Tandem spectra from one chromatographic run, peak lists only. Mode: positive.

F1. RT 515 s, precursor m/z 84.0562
[56.0502,42.1]
[67.0298,2.4]
[84.0562,100.0]

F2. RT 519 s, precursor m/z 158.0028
[56.9654,7.4]
[60.9873,5.1]
[70.0658,6.4]
[78.9976,27.2]
[97.0081,100.0]
[106.9923,27.7]
[120.0240,5.5]
[125.0026,80.1]
[148.0188,5.5]

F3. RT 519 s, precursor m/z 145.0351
[60.9872,20.6]
[62.9297,13.8]
[78.9976,20.9]
[97.0081,17.5]
[121.9664,12.9]
[122.0195,100.0]

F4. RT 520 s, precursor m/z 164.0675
[62.9906,23.5]
[71.9909,16.2]
[77.0062,25.1]
[82.0144,18.5]
[100.0248,97.0]
[105.0373,100.0]
[118.0352,32.3]
[123.0406,9.0]
[141.0508,4.7]

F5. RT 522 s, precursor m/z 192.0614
[68.9828,20.0]
[82.0144,14.7]
[86.9932,30.2]
[100.0248,39.3]
[105.0036,31.7]
[110.0089,9.6]
[118.0352,9.8]
[123.9646,4.2]
[128.0194,100.0]
[146.0298,17.6]
[151.0353,9.7]
[177.0420,8.6]

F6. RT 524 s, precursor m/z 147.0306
[60.9871,7.7]
[64.9279,13.0]
[78.9976,12.3]
[91.0547,6.8]
[97.0080,19.6]
[122.0194,4.4]
[123.9645,15.3]
[124.0151,100.0]
[142.0254,11.6]
[147.0309,8.7]

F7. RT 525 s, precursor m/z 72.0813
[55.0549,43.4]
[57.0580,16.0]
[72.0814,100.0]

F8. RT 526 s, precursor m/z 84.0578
[56.0502,43.3]
[84.0561,100.0]

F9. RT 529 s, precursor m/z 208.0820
[56.9655,6.3]
[84.9603,100.0]
[102.9707,15.2]
[125.9864,7.4]
[143.9968,13.0]

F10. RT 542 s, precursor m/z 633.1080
[164.0621,7.1]
[165.0700,14.0]
[192.0570,13.2]
[220.0520,10.4]
[221.0598,10.6]
[248.0468,16.5]
[249.0545,8.6]
[251.0341,6.0]
[266.0573,6.8]
[276.0417,7.8]
[277.0496,8.8]
[280.0366,7.3]
[294.0521,8.6]
[305.0445,7.7]
[309.0755,6.0]
[326.0416,7.2]
[337.0705,100.0]
[365.0655,11.8]

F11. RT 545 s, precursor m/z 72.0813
[55.0550,40.1]
[57.0580,14.7]
[72.0815,100.0]

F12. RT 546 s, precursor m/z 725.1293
[91.0548,46.5]
[118.0416,4.7]
[119.0494,41.0]
[132.0208,4.8]
[146.0363,4.8]
[147.0441,27.4]
[149.0235,4.4]
[174.0313,7.9]
[175.0391,29.5]
[192.0416,10.8]
[207.0652,100.0]
[225.0140,11.2]
[254.0165,8.5]
[269.0396,29.8]

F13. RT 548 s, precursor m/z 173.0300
[60.9871,8.9]
[78.9976,8.8]
[80.9932,10.2]
[97.0080,11.7]
[99.0037,45.8]
[104.0090,6.6]
[122.0194,100.0]
[132.0037,18.0]
[145.0351,4.5]
[150.0142,82.5]
[173.0301,6.4]

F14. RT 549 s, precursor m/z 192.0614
[68.9528,4.1]
[68.9828,17.1]
[82.0143,12.6]
[86.9933,35.4]
[100.0248,46.4]
[105.0036,32.5]
[110.0089,8.3]
[118.0352,11.3]
[128.0194,100.0]
[146.0298,17.0]
[151.0353,10.9]

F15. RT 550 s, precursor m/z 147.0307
[60.9871,10.8]
[64.9279,11.6]
[78.9976,10.7]
[97.0081,16.4]
[122.0194,5.1]
[123.9646,13.0]
[124.0152,100.0]
[142.0255,8.6]
[147.0309,8.1]

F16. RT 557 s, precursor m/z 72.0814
[55.0549,41.6]
[57.0580,13.3]
[72.0814,100.0]

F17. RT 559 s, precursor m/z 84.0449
[56.0502,18.5]
[61.8977,0.9]
[67.0296,0.9]
[84.0450,100.0]

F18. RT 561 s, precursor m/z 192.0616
[68.9827,16.0]
[82.0144,13.3]
[86.9932,29.7]
[100.0247,44.5]
[105.0036,32.5]
[110.0090,10.6]
[118.0351,10.9]
[123.0140,4.3]
[128.0194,100.0]
[146.0298,17.0]
[151.0352,11.2]

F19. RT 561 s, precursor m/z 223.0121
[71.9909,6.6]
[114.0375,12.2]
[158.9700,7.7]
[174.9849,10.6]
[176.9806,100.0]
[181.9860,4.5]
[194.9912,17.2]
[199.9966,41.0]

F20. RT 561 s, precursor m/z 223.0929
[71.9909,6.6]
[114.0375,13.9]
[158.9700,10.8]
[174.9849,7.5]
[176.9806,100.0]
[194.9912,14.2]
[199.9966,37.5]

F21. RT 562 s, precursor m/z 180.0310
[55.0549,22.1]
[56.9655,100.0]
[71.9909,39.4]
[73.9867,38.6]
[97.9918,16.5]
[114.0375,39.1]
[116.0022,11.2]
[116.0333,39.8]
[119.0528,5.3]
[121.0485,5.5]
[134.0125,4.6]

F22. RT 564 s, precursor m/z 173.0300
[60.9871,8.1]
[78.9976,9.4]
[80.9932,8.3]
[97.0081,11.2]
[99.0037,45.6]
[104.0090,5.4]
[122.0195,100.0]
[132.0037,19.3]
[150.0143,81.4]
[173.0302,5.3]

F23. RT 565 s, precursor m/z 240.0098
[51.9522,5.2]
[55.0549,91.7]
[56.9656,12.6]
[65.0064,4.2]
[71.9909,66.6]
[78.9678,5.0]
[80.1118,4.7]
[84.9603,10.4]
[99.0037,4.9]
[114.0376,28.0]
[119.0528,27.2]
[142.9754,6.6]
[144.9910,44.6]
[171.0073,4.6]
[181.0275,33.3]
[199.0380,100.0]
[222.0539,8.2]
[240.0104,50.0]

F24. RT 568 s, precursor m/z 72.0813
[55.0549,40.2]
[57.0580,16.0]
[72.0814,100.0]

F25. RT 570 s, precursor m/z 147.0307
[60.9871,10.4]
[64.9279,12.6]
[78.9976,10.5]
[97.0080,17.8]
[122.0194,4.4]
[123.9645,13.3]
[124.0151,100.0]
[142.0254,12.0]
[147.0308,9.3]

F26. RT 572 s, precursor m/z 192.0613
[68.9527,4.8]
[68.9827,19.9]
[82.0143,11.0]
[86.9932,27.5]
[100.0247,42.1]
[105.0036,35.2]
[110.0090,7.8]
[118.0351,10.5]
[128.0194,100.0]
[146.0298,15.9]
[151.0352,12.0]

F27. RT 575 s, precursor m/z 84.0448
[51.0350,0.9]
[56.0502,21.0]
[58.0608,0.8]
[84.0450,100.0]

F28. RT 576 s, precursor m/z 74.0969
[56.0502,17.8]
[57.0342,6.9]
[57.0706,3.6]
[74.0970,100.0]

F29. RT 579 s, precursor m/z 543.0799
[56.9655,28.4]
[98.9758,100.0]
[116.9861,47.4]
[134.9966,10.7]
[140.0018,4.2]
[158.9964,11.5]
[177.0071,6.1]
[270.0832,4.6]
[286.0782,26.1]
[304.0888,29.6]
[327.1047,5.2]
[332.9619,22.6]

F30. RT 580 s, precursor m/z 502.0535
[56.9655,32.0]
[98.9758,100.0]
[116.9862,48.9]
[134.9966,11.8]
[140.0019,4.6]
[158.9966,11.8]
[177.0072,7.3]
[228.0727,5.2]
[286.0783,23.2]
[304.0889,26.9]
[332.9618,21.0]

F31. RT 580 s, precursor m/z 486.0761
[101.0087,51.7]
[116.9858,31.2]
[119.0191,65.4]
[131.0191,19.7]
[134.9962,33.7]
[143.0189,60.9]
[158.9961,59.5]
[161.0295,37.5]
[177.0067,17.3]
[182.1023,16.9]
[203.0401,11.6]
[219.0173,9.8]
[221.0507,23.2]
[230.1058,12.1]
[262.0778,19.5]
[270.1008,100.0]
[288.1112,38.3]
[316.9847,17.9]

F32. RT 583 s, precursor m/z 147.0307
[60.9872,14.5]
[64.9279,11.4]
[78.9976,13.0]
[97.0081,19.0]
[122.0195,4.3]
[123.9646,10.1]
[124.0152,100.0]
[142.0255,9.2]
[147.0308,8.3]

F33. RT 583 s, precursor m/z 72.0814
[55.0549,43.9]
[57.0580,16.2]
[72.0814,100.0]

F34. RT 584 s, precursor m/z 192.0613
[68.9528,5.5]
[68.9828,18.0]
[82.0144,14.5]
[86.9932,29.2]
[100.0248,45.4]
[105.0036,33.2]
[110.0089,9.3]
[118.0352,12.6]
[128.0195,100.0]
[146.0299,14.5]
[151.0353,12.2]

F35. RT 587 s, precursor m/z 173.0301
[60.9872,10.4]
[78.9976,8.9]
[80.9933,11.1]
[97.0080,7.8]
[99.0037,43.5]
[104.0090,6.8]
[122.0195,100.0]
[132.0037,20.4]
[150.0143,86.0]
[173.0302,6.0]

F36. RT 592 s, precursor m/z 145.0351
[60.9872,22.9]
[62.9297,13.4]
[78.9976,17.9]
[97.0081,14.8]
[104.0090,4.1]
[121.9664,15.1]
[122.0195,100.0]
[145.0353,5.3]

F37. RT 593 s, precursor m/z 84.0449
[56.0501,16.5]
[56.9683,0.9]
[58.0608,0.8]
[84.0450,100.0]

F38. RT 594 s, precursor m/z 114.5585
[62.0245,22.3]
[71.0298,100.0]
[100.0248,6.8]

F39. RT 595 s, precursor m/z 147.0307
[60.9871,9.1]
[64.9279,11.9]
[78.9976,13.6]
[97.0081,20.4]
[123.9646,14.4]
[124.0152,100.0]
[142.0255,10.7]
[147.0309,10.8]

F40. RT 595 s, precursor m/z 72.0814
[55.0549,41.3]
[57.0580,15.0]
[72.0814,100.0]

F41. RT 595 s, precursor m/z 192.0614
[68.9527,4.0]
[68.9828,19.9]
[82.0144,12.0]
[86.9933,34.2]
[100.0248,47.1]
[105.0037,33.0]
[110.0090,9.2]
[118.0352,12.0]
[128.0195,100.0]
[146.0299,16.7]
[151.0354,10.9]

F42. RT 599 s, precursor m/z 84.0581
[56.0502,49.9]
[63.0738,2.4]
[64.0844,2.2]
[67.0297,2.4]
[69.0582,2.8]
[74.8997,2.3]
[76.9861,2.2]
[77.0440,2.3]
[84.0562,100.0]

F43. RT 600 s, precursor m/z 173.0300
[60.9871,11.5]
[78.9976,10.0]
[80.9932,11.5]
[90.9037,4.2]
[97.0081,8.8]
[99.0037,47.1]
[104.0090,7.1]
[122.0195,100.0]
[132.0037,19.0]
[145.0352,4.6]
[150.0143,89.4]
[173.0302,6.6]

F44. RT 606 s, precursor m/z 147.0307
[60.9872,12.2]
[64.9279,14.7]
[78.9977,11.8]
[97.0081,17.4]
[122.0195,4.1]
[123.9646,13.0]
[124.0152,100.0]
[142.0255,9.5]
[147.0309,11.1]

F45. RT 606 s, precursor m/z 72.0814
[55.0549,43.2]
[57.0580,15.9]
[72.0814,100.0]

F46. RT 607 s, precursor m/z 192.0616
[68.9828,19.1]
[82.0144,14.7]
[86.9932,28.5]
[100.0248,43.1]
[105.0036,33.3]
[110.0089,10.6]
[118.0352,10.5]
[128.0195,100.0]
[146.0298,17.8]
[151.0354,12.6]

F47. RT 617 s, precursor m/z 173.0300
[60.9872,12.7]
[78.9977,8.4]
[80.9933,13.5]
[90.9037,4.7]
[97.0081,7.9]
[99.0038,41.0]
[104.0090,8.9]
[122.0195,100.0]
[132.0038,21.6]
[150.0143,92.9]
[173.0303,5.1]

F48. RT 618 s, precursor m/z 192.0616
[68.9528,4.2]
[68.9828,15.6]
[69.0705,14.7]
[71.9909,4.0]
[82.0144,12.4]
[86.9933,30.9]
[100.0248,45.5]
[105.0036,32.0]
[110.0089,8.7]
[118.0351,11.4]
[128.0195,100.0]
[128.0530,11.0]
[133.0683,4.6]
[146.0299,18.4]
[151.0353,14.8]

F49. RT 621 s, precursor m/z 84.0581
[56.0502,52.7]
[67.0298,3.4]
[69.9428,2.7]
[72.9035,3.1]
[84.0562,100.0]

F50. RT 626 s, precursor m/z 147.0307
[60.9872,9.1]
[64.9279,12.9]
[78.9977,11.7]
[97.0081,19.9]
[122.0194,4.5]
[123.9646,12.9]
[124.0152,100.0]
[142.0255,11.6]
[147.0309,11.6]

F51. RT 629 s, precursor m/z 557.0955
[56.9655,39.1]
[84.9603,4.1]
[98.9758,100.0]
[116.9862,38.2]
[134.9965,10.6]
[158.9965,7.9]
[177.0071,5.1]
[242.0885,6.4]
[300.0939,37.2]
[318.1045,21.1]
[332.9619,24.9]
[341.1202,4.8]
[385.1464,4.4]

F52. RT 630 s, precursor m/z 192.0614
[68.9528,4.9]
[68.9828,13.2]
[82.0144,11.7]
[86.9932,29.9]
[100.0248,40.3]
[105.0036,33.6]
[110.0090,10.4]
[118.0351,9.9]
[123.0405,4.2]
[128.0194,100.0]
[146.0298,14.7]
[151.0354,12.1]

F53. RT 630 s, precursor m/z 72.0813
[55.0549,39.6]
[57.0580,14.6]
[72.0814,100.0]

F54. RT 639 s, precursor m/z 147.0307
[60.9872,8.2]
[64.9279,12.5]
[78.9976,11.6]
[97.0081,18.3]
[123.9646,13.0]
[124.0152,100.0]
[142.0256,11.3]
[147.0310,11.8]

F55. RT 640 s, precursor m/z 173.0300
[60.9872,13.0]
[78.9977,8.8]
[80.9933,14.9]
[90.9038,4.2]
[97.0081,7.0]
[99.0037,45.2]
[104.0091,8.4]
[122.0195,100.0]
[132.0037,20.9]
[145.0352,4.3]
[150.0143,85.5]
[173.0303,5.6]

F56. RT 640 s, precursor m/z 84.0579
[53.0681,2.6]
[56.0501,47.0]
[75.0907,2.4]
[84.0562,100.0]

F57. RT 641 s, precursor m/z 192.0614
[68.9527,5.2]
[68.9828,15.1]
[82.0143,12.0]
[86.9932,29.3]
[100.0248,39.0]
[105.0036,30.4]
[110.0090,9.0]
[118.0352,12.1]
[128.0195,100.0]
[146.0298,16.4]
[151.0353,12.9]

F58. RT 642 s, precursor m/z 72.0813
[55.0549,42.0]
[57.0580,15.5]
[72.0814,100.0]

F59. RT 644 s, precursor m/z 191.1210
[80.9456,24.8]
[98.9560,8.8]
[105.0701,6.2]
[105.9633,79.5]
[108.9046,26.9]
[113.9640,10.9]
[116.9664,35.1]
[122.0195,16.1]
[138.0341,18.7]
[139.9822,23.8]
[140.0299,100.0]
[146.0633,9.9]
[149.9529,19.9]
[150.0143,24.4]
[163.0456,7.4]
[167.9632,13.3]
[167.9768,17.1]
[168.0248,70.4]

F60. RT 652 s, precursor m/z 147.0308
[60.9872,10.6]
[64.9279,12.1]
[78.9976,12.3]
[97.0081,19.6]
[122.0194,4.3]
[123.9645,11.5]
[124.0151,100.0]
[142.0255,10.5]
[147.0309,11.6]

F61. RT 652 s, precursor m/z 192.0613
[68.9528,4.8]
[68.9828,20.7]
[82.0144,14.1]
[86.9933,31.4]
[100.0248,39.5]
[105.0037,29.8]
[110.0090,9.6]
[118.0352,11.8]
[128.0195,100.0]
[146.0298,15.9]
[151.0353,16.7]

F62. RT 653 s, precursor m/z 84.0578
[56.0502,61.7]
[84.0562,100.0]

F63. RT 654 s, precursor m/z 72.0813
[55.0549,42.9]
[57.0580,14.0]
[72.0814,100.0]

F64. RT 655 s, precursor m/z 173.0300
[60.9871,12.0]
[78.9976,8.4]
[80.9933,12.7]
[97.0080,7.9]
[99.0037,44.1]
[104.0090,8.0]
[122.0195,100.0]
[131.0856,4.7]
[132.0037,18.6]
[145.0352,4.3]
[150.0142,88.1]
[173.0302,7.0]

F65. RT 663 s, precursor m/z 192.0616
[68.9528,4.2]
[68.9828,14.6]
[82.0144,12.3]
[86.9933,27.2]
[100.0248,37.7]
[105.0037,31.0]
[110.0090,10.8]
[118.0352,11.1]
[123.0141,4.1]
[128.0195,100.0]
[146.0298,14.0]
[151.0353,15.6]

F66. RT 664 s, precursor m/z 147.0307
[60.9872,11.6]
[64.9279,12.8]
[78.9977,12.5]
[97.0081,21.8]
[123.9646,11.8]
[124.0152,100.0]
[142.0256,9.7]
[147.0310,11.9]

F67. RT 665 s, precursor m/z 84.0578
[56.0502,62.3]
[67.0298,3.1]
[84.0562,100.0]

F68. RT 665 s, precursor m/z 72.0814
[55.0549,45.2]
[57.0580,15.9]
[72.0814,100.0]

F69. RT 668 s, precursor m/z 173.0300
[60.9872,12.3]
[78.9976,8.7]
[80.9933,12.6]
[97.0080,7.7]
[99.0037,44.6]
[104.0090,8.0]
[122.0195,100.0]
[132.0037,20.5]
[145.0352,5.5]
[150.0142,83.6]
[173.0302,6.2]

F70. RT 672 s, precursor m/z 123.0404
[56.9655,100.0]
[68.0122,4.7]
[70.0132,19.0]
[79.0184,71.7]
[80.0499,4.4]
[81.0452,4.0]
[81.0704,4.2]
[82.0143,6.6]
[82.0229,5.2]
[88.0237,6.8]
[100.0248,40.6]
[118.0352,16.0]
[123.0405,5.2]

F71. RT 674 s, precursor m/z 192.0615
[68.9528,7.7]
[68.9828,21.1]
[82.0144,15.4]
[86.9933,32.5]
[100.0248,46.6]
[105.0037,32.8]
[110.0090,9.6]
[118.0352,11.0]
[123.0139,4.2]
[128.0195,100.0]
[146.0298,16.4]
[151.0354,15.3]

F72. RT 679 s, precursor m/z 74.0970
[56.0502,15.0]
[57.0342,4.6]
[57.0705,2.7]
[74.0970,100.0]

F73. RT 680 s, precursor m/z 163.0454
[57.0706,6.4]
[89.0602,4.9]
[122.0194,6.5]
[138.0342,10.4]
[140.0298,100.0]
[163.0458,41.2]

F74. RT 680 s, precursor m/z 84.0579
[56.0502,67.7]
[67.0297,3.1]
[84.0562,100.0]

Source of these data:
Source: Arabidopsis thaliana
MS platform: Q Exactive
Study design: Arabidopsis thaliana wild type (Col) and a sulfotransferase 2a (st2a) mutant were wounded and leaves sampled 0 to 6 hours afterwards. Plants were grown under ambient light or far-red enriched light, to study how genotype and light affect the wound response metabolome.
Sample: method: C18 reverse phase, positive ESI, Q Exactive; time: 3 h after wounding; extract: methanol-water (1:1); genotype: wild type (Col); material: leaves; setting: far-red enriched light; treatment: wounding
Dataset: Athaliana WT mutant 0-6h positive mode
MassIVE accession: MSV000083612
